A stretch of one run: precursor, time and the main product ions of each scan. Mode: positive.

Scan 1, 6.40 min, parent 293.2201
81.0366|7;95.0532|22;105.0759|6;109.0684|8;119.0886|6;
149.1009|7;151.1154|100;152.1191|11;159.1210|6;177.1266|7

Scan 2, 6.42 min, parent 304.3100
91.0578|100;212.2400|100;213.2427|12

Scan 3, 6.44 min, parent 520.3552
86.1001|5;104.1103|24;125.0030|7;184.0758|100;185.0788|7;
502.3301|4

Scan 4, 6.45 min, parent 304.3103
91.0580|94;92.0622|6;212.2393|100;213.2423|14

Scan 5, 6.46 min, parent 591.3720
116.0734|11;188.1473|26;222.1303|62;223.1355|13;335.2136|100;
336.2162|31;363.2081|27;364.2078|10;476.2933|9;591.3672|9

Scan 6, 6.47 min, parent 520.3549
86.1006|6;104.1104|23;125.0026|7;184.0759|100;185.0790|6

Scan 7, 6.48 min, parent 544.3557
86.1010|7;104.1103|20;125.0037|9;146.9820|4;184.0754|100;
421.1225|19;422.1218|7;483.2499|15;484.2542|6

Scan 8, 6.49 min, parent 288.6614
79.0600|5;191.0838|6;209.0846|5;233.0405|6;233.0828|100;
234.0886|15

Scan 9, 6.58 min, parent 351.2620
105.0731|18;150.0579|16;179.0379|28;274.0931|18;325.2087|53;
329.1959|19;333.1805|22;349.2400|100

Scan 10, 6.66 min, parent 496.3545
86.1003|8;104.1104|21;125.0026|6;184.0760|100;185.0794|8;
313.2753|5

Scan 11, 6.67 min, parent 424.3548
85.0323|100;107.0890|11;119.0894|11;144.1048|24;147.1196|10;
149.0990|18;151.0781|24;189.1664|11;191.1076|10;335.1930|19

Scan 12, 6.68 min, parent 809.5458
131.0739|73;317.1829|26;319.2255|22;407.1834|33;427.3035|48;
466.3445|20;518.3217|24;737.4998|100;738.5031|41;807.4941|27

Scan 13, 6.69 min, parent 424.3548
85.0330|49;144.1056|19;149.0988|100;151.0788|16;175.1138|25;
189.1293|45;191.1095|16;203.1457|12;335.1900|52;353.1993|42

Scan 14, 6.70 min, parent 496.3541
86.0983|6;104.1105|25;125.0030|7;184.0758|100;185.0789|7;
313.2716|6;333.2440|5;478.3312|5;493.2934|4;494.3437|4

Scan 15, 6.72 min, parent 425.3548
85.0313|17;149.0992|100;150.1029|16;151.0790|8;175.1140|10;
189.1297|58;203.1458|8;257.1938|7;335.1925|7;353.1984|7

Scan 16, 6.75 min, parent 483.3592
121.1050|8;150.1009|9;159.1179|11;313.2790|8;333.2397|15;
334.2517|10;350.2407|9;409.2721|8;480.2780|11;481.3288|100

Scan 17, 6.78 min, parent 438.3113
140.0722|21;149.1002|7;155.0147|5;266.2866|100;267.2891|18;
284.2953|16;285.2984|5;337.2073|8;355.2174|9;364.2643|8

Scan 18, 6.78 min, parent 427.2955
121.1047|7;149.0994|100;150.1020|8;165.0926|9;175.1135|9;
189.1300|42;203.1459|14;337.2066|7;355.2173|7;425.3463|8

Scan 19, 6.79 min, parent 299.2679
81.0740|55;83.0897|49;95.0892|100;97.1051|39;107.0891|38;
109.1046|59;121.1041|50;133.1043|54;135.1199|44;147.1197|38

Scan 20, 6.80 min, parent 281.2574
81.0741|70;83.0900|47;93.0733|45;95.0892|100;97.1048|38;
107.0888|46;109.1043|66;121.1041|44;133.1044|49;147.1199|40

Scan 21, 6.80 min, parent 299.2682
81.0740|65;83.0897|50;93.0739|42;95.0890|100;107.0891|52;
109.1045|65;121.1047|50;133.1043|50;135.1199|47;147.1198|38

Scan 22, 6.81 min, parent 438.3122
109.1037|10;119.0898|6;140.0714|100;141.0734|7;149.0985|7;
151.0782|9;266.2848|56;267.2882|12;284.2946|11;353.1851|7

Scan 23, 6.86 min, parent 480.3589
86.0998|22;104.1104|78;125.0027|46;149.0978|10;165.0937|48;
181.0292|29;184.0760|100;240.1017|35;310.1428|13;356.1505|29

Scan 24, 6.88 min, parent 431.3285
147.1198|13;157.1045|24;159.1194|19;175.1135|14;253.1971|76;
254.2006|15;255.2125|15;271.2073|100;272.2098|17;413.3047|20

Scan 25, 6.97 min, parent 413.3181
107.0890|10;109.1056|17;135.1176|11;137.0624|100;138.0669|12;
149.1362|11;163.0794|12;177.0928|42;189.1644|11;191.1087|36

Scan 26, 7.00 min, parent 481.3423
109.1058|33;149.0979|34;165.0931|100;189.1296|22;205.1252|18;
205.1967|18;224.0920|34;315.2334|21;317.2470|54;479.3173|36

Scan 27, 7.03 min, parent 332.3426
91.0583|77;240.2709|100;241.2729|10;312.2898|5

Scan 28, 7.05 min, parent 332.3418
91.0578|97;240.2691|100;241.2744|8;314.0854|6

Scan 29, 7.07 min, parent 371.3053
95.0890|68;107.0894|76;109.1055|60;121.1053|74;133.1015|85;
135.1188|84;147.1195|100;149.1357|63;161.1352|66;187.1492|63

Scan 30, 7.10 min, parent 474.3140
109.1043|20;117.0944|15;131.0723|24;165.0939|23;191.1088|14;
201.0981|21;235.1717|12;438.2895|100;438.7910|56;471.3453|13

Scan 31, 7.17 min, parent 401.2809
95.0888|6;135.1197|9;151.0780|100;152.0819|13;177.0929|10;
189.0934|6;191.1089|35;192.1129|6;205.1255|17

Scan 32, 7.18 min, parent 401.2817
135.1196|6;151.0780|100;152.0822|15;177.0919|6;189.0942|5;
191.1091|42;205.1248|17

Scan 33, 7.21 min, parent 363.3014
95.0513|6;95.0888|6;121.1041|5;123.0473|100;124.0531|6;
137.0630|20;149.0623|23;163.0775|28

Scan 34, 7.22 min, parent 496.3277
95.0906|17;98.9870|56;107.0875|12;155.0128|100;173.0221|32;
331.1772|13;389.2179|16;467.3059|27

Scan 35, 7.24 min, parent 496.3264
81.0747|19;98.9878|29;155.0122|100;355.1908|22;467.8087|19;
477.3002|19;479.3536|22;493.3002|25

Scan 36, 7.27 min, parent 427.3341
151.0781|100;152.0820|10;165.0927|4;177.0932|5;191.1091|22;
205.1245|11

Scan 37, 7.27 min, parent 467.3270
194.1309|6;317.2462|100;318.2502|20;465.2995|5

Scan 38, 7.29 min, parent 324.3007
67.0587|26;81.0742|76;93.0734|35;95.0892|93;107.0891|27;
109.1048|54;121.1042|31;133.1044|31;306.2815|100;307.2673|33

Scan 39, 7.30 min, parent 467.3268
147.1215|4;165.0949|5;194.1318|8;315.2320|5;317.2465|100;
318.2510|22;465.2994|10

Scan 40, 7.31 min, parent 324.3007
67.0593|27;81.0742|71;91.0585|21;93.0732|27;95.0894|100;
107.0887|21;109.1045|50;133.1043|28;306.2810|77;307.2673|23

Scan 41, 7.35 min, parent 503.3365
117.0902|5;131.0736|21;173.1364|6;201.0983|10;230.1189|10;
467.3095|100;467.8127|81;468.3120|27;500.3774|9;501.3552|12

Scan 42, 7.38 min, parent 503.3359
103.0782|8;131.0728|18;147.1228|8;175.1382|8;467.3109|100;
467.8087|67;468.3109|22;500.3769|14;501.3264|8;501.3606|13

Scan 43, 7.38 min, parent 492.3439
103.0794|28;131.0727|100;132.0783|20;175.1373|12;209.1019|11;
403.2279|21;449.3083|15

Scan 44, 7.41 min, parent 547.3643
103.0431|46;104.1096|81;117.0975|56;135.1206|43;184.0759|100;
236.0729|46;375.1944|56;511.3463|62;545.3746|51

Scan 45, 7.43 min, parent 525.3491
117.0951|19;157.1275|16;184.0760|100;331.1721|16;331.2140|16;
341.3076|40;389.2148|38;496.3295|52

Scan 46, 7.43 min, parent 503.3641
467.3151|4;501.3553|100;503.3575|8

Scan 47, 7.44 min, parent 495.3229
165.0957|62;492.2859|58;493.2951|100

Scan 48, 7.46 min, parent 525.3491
104.1097|21;159.1040|30;184.0758|100;313.2045|18;341.3096|35;
447.2594|21;481.3590|20;496.3345|44;496.8343|45;505.2969|26

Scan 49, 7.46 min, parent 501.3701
157.1280|14;467.3099|19;498.3611|14;499.3022|17;499.3767|100

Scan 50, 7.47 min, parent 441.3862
95.0894|70;121.1052|70;133.1039|76;135.1204|89;149.1359|70;
161.1353|69;163.1502|100;175.1509|67;203.1822|82;229.1962|65

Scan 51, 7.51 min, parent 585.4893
95.0892|14;109.1046|16;131.0736|14;217.1960|10;253.2170|11;
261.2239|30;279.2339|100;280.2362|29;297.2456|22;583.3586|15

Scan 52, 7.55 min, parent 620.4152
117.0950|25;175.1325|19;413.9758|18;455.9889|19;475.9917|24;
477.9894|30;540.0072|100;558.0199|30;584.3805|19;591.3942|18

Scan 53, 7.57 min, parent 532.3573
117.0961|4;131.0744|17;201.0980|6;259.1383|4;331.2131|5;
443.2585|4;496.2573|5;496.3319|100;496.8326|46;497.3358|21

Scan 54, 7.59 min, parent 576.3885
99.0849|39;108.0897|59;117.0941|87;157.1252|52;175.1366|43;
235.2103|43;276.0646|100;375.2005|41;433.2419|51;547.3679|72

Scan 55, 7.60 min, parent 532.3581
117.0930|12;131.0724|17;175.1351|6;201.0998|5;230.1208|6;
496.3313|100;496.8308|48;497.3374|22;497.8348|6

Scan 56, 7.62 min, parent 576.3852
117.0962|67;145.0898|33;157.1270|53;175.1355|37;265.0406|47;
276.0679|100;375.1950|46;433.2440|55;491.2905|51;547.3701|77

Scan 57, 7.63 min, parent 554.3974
84.0841|47;87.0448|38;99.0847|49;117.0930|72;145.0876|80;
313.2753|66;525.3556|100;525.8550|51;551.3747|37;552.3840|45

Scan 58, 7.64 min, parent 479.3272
121.1043|14;135.1219|22;165.0924|47;187.0394|39;189.1661|14;
191.1133|12;315.2324|26;327.1948|45;395.2558|100;396.2581|21

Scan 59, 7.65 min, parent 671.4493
117.0928|25;131.0732|100;175.1363|22;635.4163|75;635.9252|72;
636.4217|29;669.4003|18;669.4721|14

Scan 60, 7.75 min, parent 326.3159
81.0746|20;83.0896|27;95.0889|28;97.1048|20;109.1050|20;
121.1035|24;135.1202|30;149.1360|18;308.2960|100;309.2836|60

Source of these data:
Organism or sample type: Mus musculus
MS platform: impact
Method: LC-MS C18 positive ESI, maXis Impact
Extract: 50% methanol
Treatment: uninfected control
Latitude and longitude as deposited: 32.84 N, 117.26 W
Material: feces
Infection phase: post
Health: healthy
Time: day 64 post-infection
Keywords: Chagas, fecal, Trypanosoma cruzi
